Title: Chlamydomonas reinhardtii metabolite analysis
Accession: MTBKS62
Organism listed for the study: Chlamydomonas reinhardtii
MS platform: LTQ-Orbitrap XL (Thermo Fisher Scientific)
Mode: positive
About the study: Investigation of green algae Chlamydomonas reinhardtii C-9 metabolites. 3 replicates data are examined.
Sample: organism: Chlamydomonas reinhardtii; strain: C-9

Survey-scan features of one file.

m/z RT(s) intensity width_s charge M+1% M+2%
541.2805 1806 3.2e5 57 - - -
1118.3641 1819 2.1e5 48 1 17 -
1118.6148 1819 2.1e5 41 - - -
894.8925 1823 4.8e5 50 1 8 -
895.0930 1823 3.7e5 48 - - -
894.6921 1823 3.3e5 48 1 31 -
895.2936 1823 3.0e5 48 - - -
195.0876 1823 2.7e5 746 - - -
171.1492 1829 9.2e5 625 1 8 -
151.0352 1829 5.1e5 26 - - -
1118.7228 1832 3.7e5 21 1 67 20
292.1016 1832 2.4e5 24 2 19 -
182.9851 1838 1.2e6 18 1 3 -
199.0697 1838 4.0e5 18 - - -
151.0351 1841 8.7e6 11 - - -
184.9855 1841 2.0e6 20 1 6 54
153.0327 1841 1.2e6 9 - - -
169.0458 1844 1.8e6 14 - - -
255.9388 1846 2.8e5 20 - - -
750.2348 1849 1.2e6 19 2 84 -
151.0352 1852 2.1e7 22 1 12 14
152.0361 1852 2.7e6 17 1 6 5
265.0155 1852 2.1e6 38 1 26 29
547.9352 1852 1.9e6 75 - - -
223.9890 1852 1.3e6 38 1 27 26
241.9995 1852 3.9e5 38 1 26 30
563.3395 1855 2.4e5 66 2 38 -
192.0618 1855 2.0e5 44 - - -
171.0433 1860 4.0e5 44 - - -
239.0163 1860 3.8e5 38 - - -
170.0466 1860 3.6e5 41 - - -
151.0352 1863 1.7e7 30 1 11 13
842.2772 1863 2.8e5 19 1 32 -
151.0382 1868 2.1e5 13 - - -
169.0458 1871 2.9e6 41 - - -
548.2693 1871 1.9e6 72 3 76 -
562.3360 1871 8.6e5 75 2 88 -
411.2031 1879 1.0e6 75 2 67 -
411.4537 1882 1.1e6 75 2 26 -
190.9793 1882 4.6e5 33 1 4 49
